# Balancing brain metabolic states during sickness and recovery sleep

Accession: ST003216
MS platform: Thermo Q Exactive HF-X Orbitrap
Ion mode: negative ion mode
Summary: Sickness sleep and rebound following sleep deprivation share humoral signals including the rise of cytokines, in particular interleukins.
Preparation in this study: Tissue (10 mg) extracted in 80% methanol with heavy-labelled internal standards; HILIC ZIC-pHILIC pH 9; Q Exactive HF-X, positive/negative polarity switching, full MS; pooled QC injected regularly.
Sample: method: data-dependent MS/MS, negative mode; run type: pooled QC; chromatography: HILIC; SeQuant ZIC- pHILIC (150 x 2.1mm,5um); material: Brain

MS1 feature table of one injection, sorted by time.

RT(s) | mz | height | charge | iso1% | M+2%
108 | 237.1341 | 8.7e5 | - | - | -
108 | 172.0978 | 6.1e5 | - | - | -
108 | 185.0818 | 6.0e5 | - | - | -
109 | 87.0451 | 6.7e6 | - | - | -
109 | 190.1447 | 5.2e6 | - | - | -
109 | 85.0294 | 4.7e6 | - | - | -
109 | 264.1369 | 4.5e6 | - | - | -
109 | 190.0542 | 1.9e6 | - | - | -
109 | 152.5345 | 1.5e6 | - | - | -
109 | 129.0556 | 1.2e6 | - | - | -
109 | 186.1134 | 1.2e6 | - | - | -
109 | 306.0764 | 9.8e5 | - | - | -
109 | 201.1131 | 8.0e5 | - | - | -
109 | 321.1553 | 7.2e5 | - | - | -
109 | 143.0348 | 7.1e5 | - | - | -
109 | 207.0873 | 7.0e5 | - | - | -
109 | 156.0665 | 6.3e5 | - | - | -
109 | 297.1342 | 5.7e5 | - | - | -
109 | 130.0508 | 5.4e5 | - | - | -
110 | 469.1003 | 2.5e6 | - | - | -
110 | 103.0399 | 1.7e6 | - | - | -
110 | 78.9590 | 1.4e6 | - | - | -
110 | 123.0562 | 1.2e6 | - | - | -
110 | 244.1188 | 7.0e5 | - | - | -
110 | 378.2413 | 5.7e5 | - | - | -
111 | 179.0114 | 1.5e6 | - | - | -
111 | 84.0090 | 1.5e6 | - | - | -
111 | 188.0927 | 1.4e6 | 1 | 10 | -
111 | 187.0974 | 7.8e5 | - | - | -
111 | 89.0243 | 4.2e6 | - | - | -
111 | 194.9057 | 4.1e6 | - | - | -
111 | 96.9695 | 2.7e6 | - | - | -
111 | 123.0215 | 2.6e6 | - | - | -
111 | 170.9968 | 7.7e5 | - | - | -
111 | 178.9030 | 6.7e5 | - | - | -
111 | 87.0087 | 6.4e5 | - | - | -
111 | 86.9746 | 5.7e5 | - | - | -
112 | 169.0981 | 2.9e6 | 1 | 8 | -
112 | 156.9459 | 1.3e6 | - | - | -
112 | 102.0559 | 1.2e6 | - | - | -
113 | 174.9565 | 4.9e6 | - | - | -
114 | 128.0352 | 6.1e6 | - | - | -
114 | 222.9468 | 5.5e5 | - | - | -
115 | 194.9057 | 5.6e6 | - | - | -
115 | 75.0086 | 1.9e6 | - | - | -
115 | 166.9935 | 1.6e6 | - | - | -
115 | 102.0559 | 1.0e6 | - | - | -
115 | 195.9056 | 8.5e5 | 1 | 10 | -
116 | 105.9893 | 1.5e6 | - | - | -
116 | 274.8819 | 5.4e5 | - | - | -
117 | 272.8830 | 6.2e5 | - | - | -
118 | 112.0514 | 1.9e6 | - | - | -
118 | 101.0606 | 4.6e6 | - | - | -
119 | 194.9056 | 5.4e6 | - | - | -
119 | 117.9285 | 3.8e6 | - | - | -
119 | 138.0195 | 3.7e6 | - | - | -
120 | 87.0450 | 3.8e6 | - | - | -
121 | 89.0243 | 4.4e6 | - | - | -
121 | 121.0293 | 4.6e6 | - | - | -
121 | 328.0161 | 7.1e5 | - | - | -
123 | 149.0007 | 6.1e6 | - | - | -
123 | 73.0294 | 2.6e6 | - | - | -
123 | 161.9134 | 1.6e6 | - | - | -
124 | 105.9892 | 3.3e6 | - | - | -
125 | 117.9285 | 4.2e6 | - | - | -
126 | 73.0295 | 2.8e6 | - | - | -
127 | 101.0606 | 4.9e6 | - | - | -
127 | 121.0293 | 4.4e6 | - | - | -
127 | 138.0194 | 4.2e6 | - | - | -
127 | 117.9286 | 3.9e6 | - | - | -
127 | 294.8307 | 1.8e6 | 1 | 24 | 7
127 | 217.8536 | 1.1e6 | - | - | -
127 | 205.8950 | 8.3e5 | - | - | -
129 | 216.8535 | 4.9e6 | - | - | -
129 | 84.0090 | 2.5e6 | - | - | -
130 | 115.0763 | 5.2e6 | - | - | -
130 | 316.7786 | 6.8e5 | - | - | -
132 | 149.0007 | 6.7e6 | 1 | 4 | -
133 | 157.1231 | 4.7e6 | - | - | -
133 | 138.0194 | 4.3e6 | - | - | -
133 | 87.0450 | 4.0e6 | - | - | -
134 | 93.0344 | 5.2e6 | - | - | -
134 | 73.0294 | 2.8e6 | - | - | -
134 | 84.0089 | 2.7e6 | - | - | -
134 | 89.0243 | 2.5e6 | - | - | -
134 | 143.9154 | 1.5e6 | - | - | -
136 | 115.0762 | 5.9e6 | - | - | -
136 | 85.9995 | 1.7e6 | - | - | -
136 | 74.9968 | 1.1e6 | - | - | -
137 | 93.0012 | 1.3e6 | - | - | -
138 | 128.0351 | 6.1e6 | - | - | -
140 | 75.0137 | 6.0e6 | 1 | 10 | -
140 | 143.1075 | 3.9e6 | - | - | -
142 | 138.0194 | 3.9e6 | - | - | -
143 | 89.0243 | 3.0e6 | - | - | -
143 | 106.0408 | 8.0e5 | - | - | -
145 | 93.0344 | 4.8e6 | - | - | -
145 | 219.1752 | 3.8e6 | - | - | -
147 | 73.0294 | 2.8e6 | - | - | -
147 | 115.0762 | 5.8e6 | - | - | -
